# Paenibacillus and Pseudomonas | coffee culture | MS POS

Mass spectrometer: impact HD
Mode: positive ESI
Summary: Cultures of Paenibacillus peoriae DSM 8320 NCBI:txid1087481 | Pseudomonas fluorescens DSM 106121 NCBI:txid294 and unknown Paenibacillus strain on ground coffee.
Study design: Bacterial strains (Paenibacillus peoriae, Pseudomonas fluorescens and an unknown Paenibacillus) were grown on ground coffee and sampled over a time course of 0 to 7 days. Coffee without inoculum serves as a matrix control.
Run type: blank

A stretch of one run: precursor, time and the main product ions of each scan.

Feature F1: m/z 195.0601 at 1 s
peak                 m/z                  RelativeIntensity
1                    83.0121              68
2                    108.9975             38
3                    110.0293             239
4                    123.0032             131
5                    138.0297             999
6                    139.0326             58
7                    195.0601             303

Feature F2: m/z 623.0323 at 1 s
peak                 m/z                  RelativeIntensity
1                    331.9391             81
2                    351.9480             63
3                    393.9599             146
4                    413.9665             113
5                    415.9623             127
6                    455.9812             122
7                    457.9753             46
8                    475.9886             163
9                    477.9831             316
10                   478.9817             42
11                   540.0032             778
12                   541.0068             110
13                   558.0141             270
14                   623.0325             999

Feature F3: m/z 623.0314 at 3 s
peak                 m/z                  RelativeIntensity
1                    289.9255             56
2                    331.9392             103
3                    351.9463             53
4                    393.9612             155
5                    413.9683             131
6                    415.9633             104
7                    455.9796             147
8                    457.9756             39
9                    475.9890             211
10                   477.9837             308
11                   540.0025             845
12                   541.0065             85
13                   558.0142             312
14                   623.0325             999

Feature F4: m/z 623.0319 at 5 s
peak                 m/z                  RelativeIntensity
1                    289.9241             47
2                    331.9375             89
3                    351.9474             70
4                    353.9435             48
5                    393.9605             139
6                    413.9676             98
7                    415.9633             93
8                    455.9807             156
9                    475.9893             176
10                   477.9834             323
11                   540.0027             851
12                   541.0036             83
13                   558.0139             287
14                   623.0323             999

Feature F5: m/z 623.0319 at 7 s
peak                 m/z                  RelativeIntensity
1                    331.9396             72
2                    351.9470             70
3                    393.9608             151
4                    395.9554             44
5                    413.9664             104
6                    415.9625             117
7                    455.9797             147
8                    457.9781             49
9                    475.9883             169
10                   477.9824             286
11                   540.0031             878
12                   541.0029             93
13                   558.0140             298
14                   623.0316             999

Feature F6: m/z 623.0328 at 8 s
peak                 m/z                  RelativeIntensity
1                    289.9269             45
2                    331.9387             75
3                    351.9481             75
4                    393.9613             177
5                    413.9675             97
6                    415.9635             133
7                    455.9807             138
8                    475.9873             181
9                    477.9843             328
10                   540.0024             873
11                   541.0055             94
12                   558.0133             337
13                   623.0315             999

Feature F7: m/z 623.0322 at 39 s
peak                 m/z                  RelativeIntensity
1                    331.9384             75
2                    351.9474             55
3                    393.9601             156
4                    413.9662             88
5                    415.9626             114
6                    455.9812             153
7                    457.9765             43
8                    475.9872             167
9                    477.9837             313
10                   540.0032             805
11                   541.0056             84
12                   558.0134             288
13                   559.0186             45
14                   623.0330             999

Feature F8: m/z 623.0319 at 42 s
peak                 m/z                  RelativeIntensity
1                    289.9249             42
2                    331.9400             76
3                    351.9474             52
4                    393.9595             147
5                    413.9685             99
6                    415.9633             126
7                    455.9801             150
8                    457.9743             48
9                    475.9875             201
10                   477.9819             321
11                   540.0023             848
12                   541.0046             77
13                   558.0145             266
14                   623.0316             999

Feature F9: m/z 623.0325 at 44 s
peak                 m/z                  RelativeIntensity
1                    289.9265             49
2                    331.9410             78
3                    351.9492             67
4                    353.9446             57
5                    393.9608             168
6                    413.9682             103
7                    415.9633             130
8                    455.9802             145
9                    475.9872             168
10                   477.9841             347
11                   540.0033             908
12                   541.0085             76
13                   558.0151             318
14                   623.0323             999

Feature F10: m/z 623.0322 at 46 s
peak                 m/z                  RelativeIntensity
1                    289.9261             45
2                    331.9389             85
3                    351.9458             51
4                    393.9609             154
5                    413.9686             104
6                    415.9631             113
7                    455.9785             152
8                    457.9773             45
9                    475.9876             167
10                   477.9845             335
11                   540.0029             854
12                   541.0059             89
13                   558.0131             289
14                   623.0320             999

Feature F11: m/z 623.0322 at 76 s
peak                 m/z                  RelativeIntensity
1                    331.9381             62
2                    351.9468             69
3                    393.9606             146
4                    413.9680             100
5                    415.9629             104
6                    455.9799             142
7                    457.9778             57
8                    475.9874             164
9                    477.9823             307
10                   540.0031             801
11                   541.0049             83
12                   558.0139             267
13                   623.0326             999

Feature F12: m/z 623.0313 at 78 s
peak                 m/z                  RelativeIntensity
1                    331.9399             83
2                    351.9462             64
3                    353.9422             61
4                    393.9602             156
5                    413.9677             106
6                    415.9627             104
7                    455.9795             155
8                    457.9772             56
9                    475.9868             175
10                   477.9833             306
11                   540.0027             872
12                   541.0043             100
13                   558.0140             296
14                   623.0319             999

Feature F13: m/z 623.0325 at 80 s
peak                 m/z                  RelativeIntensity
1                    289.9241             45
2                    331.9386             54
3                    351.9467             54
4                    393.9602             129
5                    413.9693             97
6                    415.9641             108
7                    455.9807             136
8                    457.9766             49
9                    475.9866             161
10                   477.9837             314
11                   540.0023             764
12                   541.0059             87
13                   558.0139             251
14                   623.0321             999

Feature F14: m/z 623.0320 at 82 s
peak                 m/z                  RelativeIntensity
1                    289.9241             49
2                    331.9395             82
3                    351.9457             53
4                    393.9600             141
5                    413.9679             103
6                    415.9624             115
7                    455.9812             142
8                    475.9867             179
9                    477.9827             339
10                   540.0032             880
11                   541.0060             109
12                   558.0141             303
13                   623.0316             999

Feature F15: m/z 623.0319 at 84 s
peak                 m/z                  RelativeIntensity
1                    331.9387             63
2                    351.9466             55
3                    353.9442             55
4                    393.9612             152
5                    413.9664             128
6                    415.9629             104
7                    455.9815             139
8                    457.9766             40
9                    475.9879             181
10                   477.9840             278
11                   540.0034             811
12                   541.0059             85
13                   558.0128             293
14                   623.0316             999

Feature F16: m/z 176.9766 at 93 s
peak                 m/z                  RelativeIntensity
1                    98.9304              999
2                    105.0240             136
3                    107.9318             193
4                    110.0255             145
5                    111.0130             358
6                    116.9453             413
7                    125.9489             126
8                    133.0153             114
9                    134.9582             448
10                   139.9674             100
11                   147.0327             99
12                   149.0476             123
13                   152.9721             197
14                   157.9800             106

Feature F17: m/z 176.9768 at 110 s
peak                 m/z                  RelativeIntensity
1                    94.9661              101
2                    97.0024              87
3                    98.9310              999
4                    107.9343             105
5                    108.0009             260
6                    109.0070             87
7                    111.0130             269
8                    116.9447             466
9                    133.0140             124
10                   134.9585             338
11                   139.9677             92
12                   148.0383             81
13                   149.0444             132
14                   152.9715             183

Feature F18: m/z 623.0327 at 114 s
peak                 m/z                  RelativeIntensity
1                    331.9379             73
2                    351.9461             61
3                    353.9428             40
4                    393.9611             156
5                    413.9668             93
6                    415.9627             103
7                    455.9803             143
8                    457.9743             56
9                    475.9880             159
10                   477.9825             317
11                   540.0026             805
12                   541.0073             109
13                   558.0145             315
14                   623.0325             999

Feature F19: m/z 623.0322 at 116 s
peak                 m/z                  RelativeIntensity
1                    289.9265             44
2                    331.9410             86
3                    351.9476             68
4                    353.9429             42
5                    393.9611             156
6                    413.9687             128
7                    415.9643             102
8                    455.9807             174
9                    475.9880             157
10                   477.9833             284
11                   540.0031             914
12                   541.0055             120
13                   558.0147             301
14                   623.0323             999

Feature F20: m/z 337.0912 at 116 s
peak                 m/z                  RelativeIntensity
1                    98.9308              270
2                    101.9063             248
3                    116.9464             156
4                    138.0285             137
5                    158.9667             63
6                    170.9661             80
7                    179.9333             131
8                    195.0598             999
9                    197.9468             203
10                   215.9590             82
11                   256.9414             79
12                   274.9583             102
13                   292.9691             187
14                   337.0889             167

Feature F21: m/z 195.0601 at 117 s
peak                 m/z                  RelativeIntensity
1                    83.0121              65
2                    108.9978             46
3                    110.0293             243
4                    123.0035             137
5                    138.0297             999
6                    139.0323             54
7                    195.0600             271

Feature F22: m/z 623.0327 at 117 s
peak                 m/z                  RelativeIntensity
1                    331.9398             64
2                    351.9468             71
3                    353.9416             42
4                    393.9596             184
5                    413.9681             104
6                    415.9650             116
7                    455.9808             145
8                    457.9742             52
9                    475.9879             179
10                   477.9834             370
11                   540.0027             833
12                   541.0036             96
13                   558.0135             296
14                   623.0314             999

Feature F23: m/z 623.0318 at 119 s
peak                 m/z                  RelativeIntensity
1                    331.9400             66
2                    351.9475             49
3                    393.9601             153
4                    413.9669             84
5                    415.9637             108
6                    455.9800             115
7                    457.9766             43
8                    475.9879             175
9                    477.9834             284
10                   478.9834             41
11                   540.0028             768
12                   541.0032             75
13                   558.0131             290
14                   623.0328             999

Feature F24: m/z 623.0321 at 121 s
peak                 m/z                  RelativeIntensity
1                    331.9396             63
2                    351.9492             48
3                    393.9602             144
4                    413.9693             107
5                    415.9631             107
6                    455.9810             136
7                    457.9767             45
8                    475.9877             177
9                    477.9832             297
10                   478.9854             40
11                   540.0029             810
12                   541.0054             75
13                   558.0137             266
14                   623.0309             999

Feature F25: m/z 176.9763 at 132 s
peak                 m/z                  RelativeIntensity
1                    80.9830              114
2                    98.9311              999
3                    107.9354             270
4                    111.0128             475
5                    116.9454             371
6                    125.9489             186
7                    134.0240             129
8                    134.9595             437
9                    139.9654             207
10                   144.0027             130
11                   148.0422             227
12                   149.0469             173
13                   157.9811             123
14                   160.0431             124

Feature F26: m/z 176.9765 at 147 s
peak                 m/z                  RelativeIntensity
1                    71.9008              137
2                    98.9311              999
3                    103.0097             202
4                    106.0207             154
5                    107.9330             329
6                    108.0013             224
7                    110.9870             137
8                    111.0126             410
9                    116.9447             759
10                   134.9576             287
11                   143.9622             180
12                   149.0485             285
13                   152.9719             143
14                   153.0059             227

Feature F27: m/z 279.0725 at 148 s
peak                 m/z                  RelativeIntensity
1                    92.0043              129
2                    98.9309              999
3                    108.0021             500
4                    116.9448             361
5                    124.0473             952
6                    134.9583             278
7                    155.9782             349
8                    158.9642             122
9                    186.0048             123
10                   194.9706             146
11                   195.0604             165
12                   204.0168             555
13                   213.0876             127
14                   279.0717             129

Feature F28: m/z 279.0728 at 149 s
peak                 m/z                  RelativeIntensity
1                    92.0036              286
2                    98.9309              470
3                    108.0023             632
4                    116.9459             267
5                    122.0306             76
6                    124.0476             999
7                    125.0531             84
8                    134.9588             178
9                    155.9784             418
10                   186.0037             159
11                   194.9724             73
12                   204.0190             509
13                   213.0871             147
14                   279.0730             125

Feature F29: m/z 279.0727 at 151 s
peak                 m/z                  RelativeIntensity
1                    92.0030              188
2                    95.0142              49
3                    98.9311              141
4                    108.0021             614
5                    116.9456             124
6                    122.0316             88
7                    124.0477             999
8                    125.0506             61
9                    134.9593             63
10                   155.9781             459
11                   186.0047             150
12                   204.0165             433
13                   213.0867             187
14                   279.0746             110

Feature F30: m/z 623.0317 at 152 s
peak                 m/z                  RelativeIntensity
1                    289.9251             59
2                    331.9391             86
3                    351.9470             71
4                    353.9420             44
5                    393.9598             142
6                    413.9674             108
7                    415.9633             113
8                    455.9800             149
9                    475.9874             190
10                   477.9841             308
11                   540.0025             797
12                   541.0056             71
13                   558.0134             256
14                   623.0312             999

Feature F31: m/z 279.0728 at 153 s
peak                 m/z                  RelativeIntensity
1                    92.0036              229
2                    98.9308              208
3                    108.0019             679
4                    109.0053             45
5                    116.9451             141
6                    122.0326             72
7                    124.0477             999
8                    125.0500             91
9                    134.9594             74
10                   155.9779             517
11                   186.0036             137
12                   204.0168             612
13                   213.0876             198
14                   279.0714             125

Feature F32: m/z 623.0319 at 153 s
peak                 m/z                  RelativeIntensity
1                    331.9405             99
2                    351.9470             79
3                    353.9439             46
4                    393.9601             169
5                    413.9686             88
6                    415.9622             111
7                    455.9812             140
8                    457.9772             49
9                    475.9876             172
10                   477.9829             324
11                   540.0036             861
12                   541.0015             92
13                   558.0148             308
14                   623.0319             999

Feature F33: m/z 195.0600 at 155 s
peak                 m/z                  RelativeIntensity
1                    83.0123              65
2                    108.9976             39
3                    110.0292             235
4                    123.0030             137
5                    138.0296             999
6                    139.0323             56
7                    195.0598             281

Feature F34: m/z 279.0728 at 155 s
peak                 m/z                  RelativeIntensity
1                    92.0038              178
2                    95.0156              53
3                    98.9313              103
4                    108.0019             586
5                    110.0181             46
6                    116.9454             59
7                    122.0313             81
8                    124.0479             999
9                    125.0519             70
10                   155.9778             435
11                   186.0044             196
12                   204.0174             534
13                   213.0872             193
14                   279.0728             136

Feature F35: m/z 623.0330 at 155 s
peak                 m/z                  RelativeIntensity
1                    331.9397             74
2                    351.9471             58
3                    353.9435             42
4                    393.9619             131
5                    413.9682             104
6                    415.9642             116
7                    455.9797             144
8                    457.9767             46
9                    475.9883             169
10                   477.9844             313
11                   540.0027             760
12                   541.0054             91
13                   558.0150             282
14                   623.0314             999

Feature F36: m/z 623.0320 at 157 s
peak                 m/z                  RelativeIntensity
1                    289.9252             46
2                    331.9415             87
3                    351.9463             50
4                    393.9606             165
5                    413.9664             109
6                    415.9638             120
7                    455.9805             142
8                    475.9898             175
9                    477.9838             308
10                   540.0029             955
11                   541.0033             101
12                   558.0167             287
13                   623.0314             999

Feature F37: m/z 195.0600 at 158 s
peak                 m/z                  RelativeIntensity
1                    83.0121              63
2                    108.9972             39
3                    110.0291             242
4                    123.0034             146
5                    138.0296             999
6                    139.0326             51
7                    195.0600             285

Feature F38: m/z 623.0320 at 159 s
peak                 m/z                  RelativeIntensity
1                    331.9398             85
2                    351.9473             86
3                    393.9601             158
4                    413.9674             106
5                    415.9617             114
6                    455.9794             159
7                    457.9744             58
8                    475.9871             176
9                    477.9848             355
10                   478.9827             51
11                   540.0032             948
12                   541.0039             103
13                   558.0138             347
14                   623.0322             999

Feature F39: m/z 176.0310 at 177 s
peak                 m/z                  RelativeIntensity
1                    95.9992              320
2                    98.9316              999
3                    108.0014             263
4                    116.9450             665
5                    120.0407             207
6                    124.9936             359
7                    130.0285             255
8                    134.0224             237
9                    134.9611             305
10                   144.0009             497
11                   148.0419             398
12                   149.0469             405
13                   150.9342             278
14                   153.0093             291

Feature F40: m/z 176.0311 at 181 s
peak                 m/z                  RelativeIntensity
1                    96.0000              261
2                    98.9308              999
3                    108.0023             689
4                    111.0133             500
5                    116.9460             881
6                    133.0141             440
7                    134.0196             220
8                    134.9583             316
9                    144.0005             334
10                   147.0346             262
11                   148.0396             437
12                   152.9709             316
13                   153.0089             411
14                   174.0624             371

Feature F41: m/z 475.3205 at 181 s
peak                 m/z                  RelativeIntensity
1                    148.9759             16
2                    190.0270             17
3                    195.0609             117
4                    196.0671             19
5                    234.9357             15
6                    252.9525             25
7                    473.3085             17
8                    475.3200             999

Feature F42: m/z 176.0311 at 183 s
peak                 m/z                  RelativeIntensity
1                    95.9992              293
2                    98.9309              999
3                    108.0028             468
4                    111.0132             451
5                    116.9453             617
6                    132.9236             216
7                    133.0156             318
8                    134.9603             486
9                    144.0027             420
10                   146.0609             175
11                   148.0418             416
12                   149.0459             207
13                   153.0077             405
14                   174.0632             197

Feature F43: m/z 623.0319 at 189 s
peak                 m/z                  RelativeIntensity
1                    289.9274             50
2                    331.9387             107
3                    351.9481             84
4                    353.9427             51
5                    393.9605             186
6                    413.9700             132
7                    415.9639             146
8                    455.9801             165
9                    475.9872             194
10                   477.9841             383
11                   540.0035             953
12                   541.0063             96
13                   558.0138             346
14                   623.0329             999

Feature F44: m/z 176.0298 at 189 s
peak                 m/z                  RelativeIntensity
1                    96.0004              357
2                    98.9316              999
3                    107.9326             166
4                    108.0023             684
5                    111.0134             280
6                    116.9452             844
7                    133.0145             435
8                    134.0208             158
9                    134.9572             268
10                   148.0403             409
11                   150.9372             162
12                   152.9697             240
13                   153.0085             202
14                   174.0602             183

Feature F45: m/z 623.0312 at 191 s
peak                 m/z                  RelativeIntensity
1                    289.9254             50
2                    331.9383             94
3                    351.9475             62
4                    393.9618             147
5                    413.9667             103
6                    415.9625             98
7                    455.9818             143
8                    457.9769             41
9                    475.9870             179
10                   477.9835             302
11                   540.0034             797
12                   541.0042             81
13                   558.0139             303
14                   623.0323             999

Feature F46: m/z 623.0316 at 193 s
peak                 m/z                  RelativeIntensity
1                    289.9253             70
2                    331.9396             102
3                    351.9480             87
4                    393.9597             150
5                    413.9688             121
6                    415.9630             119
7                    455.9795             149
8                    457.9721             55
9                    475.9883             195
10                   477.9834             356
11                   540.0022             993
12                   541.0045             93
13                   558.0151             342
14                   623.0322             999

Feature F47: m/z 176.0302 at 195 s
peak                 m/z                  RelativeIntensity
1                    95.9988              180
2                    98.9301              765
3                    108.0023             999
4                    116.9451             704
5                    130.0245             196
6                    132.9208             239
7                    133.0148             348
8                    134.9610             326
9                    139.9664             255
10                   144.0017             649
11                   148.0421             378
12                   152.9730             339
13                   157.9789             176
14                   174.0608             201

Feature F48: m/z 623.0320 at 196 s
peak                 m/z                  RelativeIntensity
1                    331.9405             66
2                    351.9463             58
3                    393.9604             143
4                    413.9672             131
5                    415.9639             125
6                    455.9806             155
7                    457.9772             51
8                    475.9884             194
9                    477.9827             346
10                   478.9800             45
11                   540.0027             850
12                   541.0032             91
13                   558.0132             289
14                   623.0321             999

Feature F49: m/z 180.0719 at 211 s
peak                 m/z                  RelativeIntensity
1                    91.0070              404
2                    98.9302              629
3                    107.9314             288
4                    111.0132             999
5                    116.9486             257
6                    121.0382             286
7                    124.9946             358
8                    133.0153             233
9                    134.9583             448
10                   139.9668             425
11                   143.9618             303
12                   144.0022             267
13                   149.0485             603
14                   157.9799             294

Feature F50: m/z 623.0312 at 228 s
peak                 m/z                  RelativeIntensity
1                    289.9240             55
2                    331.9403             82
3                    393.9591             143
4                    395.9541             47
5                    413.9671             122
6                    415.9655             101
7                    455.9810             127
8                    457.9753             56
9                    475.9878             203
10                   477.9843             317
11                   540.0029             817
12                   541.0039             74
13                   558.0134             326
14                   623.0316             999

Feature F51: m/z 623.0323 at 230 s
peak                 m/z                  RelativeIntensity
1                    289.9260             61
2                    331.9384             72
3                    351.9474             63
4                    393.9608             148
5                    413.9700             99
6                    415.9648             129
7                    455.9831             150
8                    457.9759             60
9                    475.9881             159
10                   477.9832             347
11                   540.0026             891
12                   541.0052             100
13                   558.0143             329
14                   623.0320             999

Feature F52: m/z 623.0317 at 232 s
peak                 m/z                  RelativeIntensity
1                    289.9252             47
2                    331.9403             99
3                    351.9471             73
4                    393.9599             163
5                    413.9669             95
6                    415.9636             106
7                    455.9825             118
8                    475.9876             191
9                    477.9830             333
10                   478.9838             45
11                   540.0025             955
12                   541.0037             114
13                   558.0137             295
14                   623.0317             999

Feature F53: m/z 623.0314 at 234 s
peak                 m/z                  RelativeIntensity
1                    331.9390             83
2                    351.9496             59
3                    393.9601             170
4                    413.9669             115
5                    415.9649             109
6                    455.9803             146
7                    457.9775             70
8                    475.9881             187
9                    477.9838             329
10                   478.9848             43
11                   540.0031             884
12                   541.0057             100
13                   558.0144             313
14                   623.0311             999

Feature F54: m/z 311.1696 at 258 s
peak                 m/z                  RelativeIntensity
1                    111.0021             92
2                    125.0191             76
3                    135.0038             35
4                    139.0377             40
5                    149.0260             47
6                    153.0209             226
7                    163.0805             33
8                    181.0934             107
9                    191.0799             149
10                   195.0614             34
11                   209.0910             999
12                   210.0950             197
13                   211.0971             55
14                   237.0882             125

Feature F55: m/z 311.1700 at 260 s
peak                 m/z                  RelativeIntensity
1                    83.0002              54
2                    83.0379              53
3                    111.0022             109
4                    123.0412             64
5                    149.0255             161
6                    153.0204             132
7                    181.0945             105
8                    191.0804             159
9                    194.9734             66
10                   195.0590             136
11                   209.0925             999
12                   210.0960             175
13                   237.0890             207
14                   309.1120             51

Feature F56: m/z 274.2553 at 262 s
peak                 m/z                  RelativeIntensity
1                    70.0151              88
2                    88.0276              116
3                    98.9308              102
4                    102.0478             40
5                    106.0435             168
6                    110.0294             41
7                    138.0294             176
8                    147.0609             51
9                    165.0213             40
10                   195.0608             478
11                   196.0660             114
12                   230.2250             44
13                   256.2424             145
14                   274.2554             999

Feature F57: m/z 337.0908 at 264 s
peak                 m/z                  RelativeIntensity
1                    98.9297              358
2                    137.0195             205
3                    138.0282             261
4                    160.9697             205
5                    195.0613             679
6                    256.9444             208
7                    274.9546             249
8                    292.9666             401
9                    308.0763             261
10                   313.0833             212
11                   335.2082             299
12                   337.0932             999

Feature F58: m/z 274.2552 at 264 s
peak                 m/z                  RelativeIntensity
1                    98.9304              79
2                    106.0416             69
3                    116.9457             72
4                    134.9616             81
5                    138.0303             391
6                    152.9735             66
7                    160.9884             70
8                    195.0598             716
9                    196.0634             100
10                   199.0587             61
11                   254.1026             57
12                   256.2415             142
13                   272.0999             67
14                   274.2547             999

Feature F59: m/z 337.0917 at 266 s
peak                 m/z                  RelativeIntensity
1                    101.9045             328
2                    180.9949             338
3                    195.0613             623
4                    196.0690             328
5                    256.9466             449
6                    274.9591             623
7                    292.9684             999
8                    308.0714             531

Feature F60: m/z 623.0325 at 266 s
peak                 m/z                  RelativeIntensity
1                    331.9400             108
2                    351.9456             81
3                    393.9599             142
4                    413.9679             126
5                    415.9647             76
6                    455.9779             115
7                    457.9744             66
8                    475.9880             209
9                    477.9836             324
10                   540.0036             798
11                   541.0052             90
12                   558.0132             301
13                   559.0201             48
14                   623.0319             999

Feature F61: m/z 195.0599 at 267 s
peak                 m/z                  RelativeIntensity
1                    83.0121              56
2                    108.9970             36
3                    110.0293             255
4                    123.0029             140
5                    138.0295             999
6                    139.0327             55
7                    195.0600             270

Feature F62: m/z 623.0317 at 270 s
peak                 m/z                  RelativeIntensity
1                    331.9380             78
2                    351.9502             63
3                    393.9584             125
4                    413.9695             108
5                    415.9617             102
6                    455.9810             176
7                    457.9743             46
8                    475.9888             178
9                    477.9830             329
10                   478.9859             46
11                   540.0027             860
12                   541.0030             84
13                   558.0159             290
14                   623.0314             999

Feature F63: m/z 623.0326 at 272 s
peak                 m/z                  RelativeIntensity
1                    331.9378             78
2                    351.9488             59
3                    393.9619             128
4                    413.9697             96
5                    415.9627             123
6                    455.9804             128
7                    457.9758             53
8                    475.9837             135
9                    477.9843             288
10                   540.0035             846
11                   541.0045             91
12                   558.0132             299
13                   559.0155             53
14                   623.0313             999

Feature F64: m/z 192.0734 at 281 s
peak                 m/z                  RelativeIntensity
1                    83.0127              52
2                    108.9973             34
3                    110.0292             221
4                    123.0034             145
5                    138.0295             999

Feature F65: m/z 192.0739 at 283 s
peak                 m/z                  RelativeIntensity
1                    83.0119              59
2                    108.9974             41
3                    110.0292             234
4                    123.0035             118
5                    138.0296             999

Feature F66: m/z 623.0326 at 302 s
peak                 m/z                  RelativeIntensity
1                    125.9540             56
2                    331.9377             95
3                    351.9486             75
4                    353.9409             54
5                    393.9600             195
6                    413.9691             107
7                    415.9634             138
8                    455.9796             174
9                    475.9896             193
10                   477.9828             295
11                   540.0030             902
12                   541.0062             82
13                   558.0148             322
14                   623.0315             999

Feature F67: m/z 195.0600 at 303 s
peak                 m/z                  RelativeIntensity
1                    83.0121              67
2                    108.9977             44
3                    110.0292             239
4                    123.0032             140
5                    138.0296             999
6                    139.0325             52
7                    195.0599             291

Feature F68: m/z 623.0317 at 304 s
peak                 m/z                  RelativeIntensity
1                    291.9213             49
2                    331.9388             93
3                    351.9458             58
4                    393.9608             150
5                    413.9663             117
6                    415.9626             109
7                    455.9810             143
8                    475.9880             183
9                    477.9829             266
10                   478.9850             49
11                   540.0032             858
12                   541.0074             71
13                   558.0144             277
14                   623.0326             999

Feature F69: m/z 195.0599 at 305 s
peak                 m/z                  RelativeIntensity
1                    83.0121              62
2                    108.9974             35
3                    110.0293             224
4                    123.0035             133
5                    138.0296             999
6                    139.0327             46
7                    195.0598             272

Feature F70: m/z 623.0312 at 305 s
peak                 m/z                  RelativeIntensity
1                    195.0569             50
2                    289.9258             70
3                    331.9386             88
4                    351.9477             82
5                    393.9600             146
6                    413.9672             117
7                    415.9619             123
8                    455.9813             132
9                    475.9890             156
10                   477.9840             270
11                   540.0023             917
12                   541.0084             87
13                   558.0138             346
14                   623.0322             999

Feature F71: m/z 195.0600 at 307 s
peak                 m/z                  RelativeIntensity
1                    83.0127              71
2                    108.9975             41
3                    110.0292             239
4                    123.0032             131
5                    138.0295             999
6                    139.0325             51
7                    195.0599             295

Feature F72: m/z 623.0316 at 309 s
peak                 m/z                  RelativeIntensity
1                    331.9383             65
2                    351.9467             55
3                    353.9404             44
4                    393.9612             118
5                    413.9681             100
6                    415.9648             89
7                    455.9828             149
8                    457.9759             51
9                    475.9877             160
10                   477.9854             307
11                   540.0042             754
12                   541.0070             78
13                   558.0139             287
14                   623.0326             999

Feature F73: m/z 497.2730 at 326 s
peak                 m/z                  RelativeIntensity
1                    104.9510             53
2                    162.0178             64
3                    195.0603             325
4                    441.2098             222
5                    442.2173             107
6                    497.2740             999

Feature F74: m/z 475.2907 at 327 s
peak                 m/z                  RelativeIntensity
1                    107.9237             50
2                    134.9658             60
3                    195.0599             166
4                    196.0607             49
5                    248.9193             46
6                    251.0257             584
7                    252.0277             132
8                    307.0929             923
9                    308.0992             170
10                   363.1603             999
11                   364.1636             263
12                   365.1604             49
13                   419.2267             46
14                   473.3408             51

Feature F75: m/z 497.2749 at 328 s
peak                 m/z                  RelativeIntensity
1                    107.9240             60
2                    156.9521             42
3                    186.9635             65
4                    195.0599             187
5                    301.1199             40
6                    385.1564             69
7                    441.2067             434
8                    442.2152             117
9                    497.2746             999

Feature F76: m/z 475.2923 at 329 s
peak                 m/z                  RelativeIntensity
1                    147.0799             61
2                    195.0609             127
3                    196.0586             42
4                    251.0252             863
5                    252.0310             134
6                    253.0376             61
7                    307.0932             840
8                    308.0968             125
9                    363.1590             999
10                   364.1618             234
11                   419.2259             58
12                   473.3406             115

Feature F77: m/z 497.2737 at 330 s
peak                 m/z                  RelativeIntensity
1                    104.9488             42
2                    107.9259             31
3                    134.9683             50
4                    184.0432             30
5                    195.0609             132
6                    441.2103             192
7                    442.2130             104
8                    443.2108             30
9                    497.2753             999

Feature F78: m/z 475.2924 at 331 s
peak                 m/z                  RelativeIntensity
1                    134.9664             84
2                    160.9891             61
3                    174.9875             35
4                    188.0432             37
5                    195.0601             141
6                    251.0257             990
7                    252.0296             127
8                    307.0934             999
9                    308.0964             207
10                   363.1593             916
11                   364.1639             261
12                   419.2306             88
13                   473.3374             103

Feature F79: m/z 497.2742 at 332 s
peak                 m/z                  RelativeIntensity
1                    64.9227              18
2                    104.9495             41
3                    128.9155             28
4                    134.9634             30
5                    186.9702             18
6                    195.0596             111
7                    233.0030             21
8                    235.0266             23
9                    337.0908             26
10                   441.2101             333
11                   442.2147             72
12                   497.2762             999

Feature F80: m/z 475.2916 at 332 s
peak                 m/z                  RelativeIntensity
1                    195.0598             45
2                    251.0253             800
3                    252.0284             76
4                    307.0934             999
5                    308.0977             156
6                    363.1605             779
7                    364.1638             173
8                    419.2263             75
9                    473.3427             77

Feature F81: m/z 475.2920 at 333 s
peak                 m/z                  RelativeIntensity
1                    147.0814             36
2                    195.0592             31
3                    251.0258             951
4                    252.0297             114
5                    307.0937             999
6                    308.0973             165
7                    363.1609             884
8                    364.1636             219
9                    419.2255             73
10                   473.3397             32

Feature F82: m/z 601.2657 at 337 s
peak                 m/z                  RelativeIntensity
1                    134.9644             53
2                    160.9850             31
3                    195.0610             115
4                    519.2582             999
5                    520.2607             289
6                    521.2609             51

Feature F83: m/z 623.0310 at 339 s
peak                 m/z                  RelativeIntensity
1                    195.0572             50
2                    331.9388             80
3                    353.9427             49
4                    393.9594             139
5                    413.9707             130
6                    415.9637             89
7                    455.9799             143
8                    475.9875             208
9                    477.9831             305
10                   478.9876             58
11                   540.0034             866
12                   541.0101             85
13                   558.0153             308
14                   623.0313             999

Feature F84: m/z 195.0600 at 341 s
peak                 m/z                  RelativeIntensity
1                    83.0122              65
2                    108.9973             35
3                    110.0290             232
4                    123.0031             157
5                    138.0294             999
6                    139.0321             52
7                    195.0598             282

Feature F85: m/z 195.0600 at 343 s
peak                 m/z                  RelativeIntensity
1                    83.0118              62
2                    108.9969             41
3                    110.0292             235
4                    123.0031             129
5                    138.0296             999
6                    139.0323             46
7                    195.0597             274

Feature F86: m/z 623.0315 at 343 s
peak                 m/z                  RelativeIntensity
1                    134.9659             56
2                    195.0604             58
3                    247.9081             50
4                    331.9399             64
5                    393.9655             130
6                    413.9673             154
7                    415.9651             99
8                    455.9801             134
9                    475.9853             139
10                   477.9835             220
11                   540.0016             999
12                   541.0075             86
13                   558.0134             257
14                   623.0316             884

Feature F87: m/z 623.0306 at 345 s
peak                 m/z                  RelativeIntensity
1                    289.9250             48
2                    331.9401             87
3                    393.9605             220
4                    413.9661             99
5                    415.9628             72
6                    455.9813             146
7                    475.9895             168
8                    477.9839             276
9                    485.1090             95
10                   486.1076             54
11                   540.0028             999
12                   541.0137             75
13                   558.0151             277
14                   623.0314             926

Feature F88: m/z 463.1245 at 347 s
peak                 m/z                  RelativeIntensity
1                    134.9661             145
2                    195.0582             78
3                    223.0398             793
4                    224.0401             159
5                    225.0178             667
6                    226.0195             122
7                    227.0177             91
8                    281.0312             255
9                    284.9974             144
10                   297.0645             71
11                   299.0448             999
12                   300.0490             312
13                   301.0449             92
14                   355.0607             91

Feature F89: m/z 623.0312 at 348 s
peak                 m/z                  RelativeIntensity
1                    195.0592             62
2                    291.9222             63
3                    329.9427             59
4                    331.9387             72
5                    393.9617             173
6                    413.9650             118
7                    415.9636             109
8                    455.9832             154
9                    475.9889             149
10                   477.9824             349
11                   540.0013             886
12                   541.0036             86
13                   558.0155             294
14                   623.0318             999

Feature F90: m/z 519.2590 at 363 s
peak                 m/z                  RelativeIntensity
1                    104.9491             84
2                    120.9480             27
3                    134.9702             50
4                    148.9847             23
5                    184.8624             65
6                    186.9662             63
7                    195.0599             78
8                    517.3875             42
9                    519.2567             999

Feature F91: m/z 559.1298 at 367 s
peak                 m/z                  RelativeIntensity
1                    184.8609             43
2                    195.0578             25
3                    224.0419             15
4                    225.0351             12
5                    226.0226             14
6                    228.9610             30
7                    284.9907             12
8                    286.9907             16
9                    299.0468             11
10                   301.0414             29
11                   355.0537             16
12                   357.0557             42
13                   358.0574             15
14                   559.1296             999
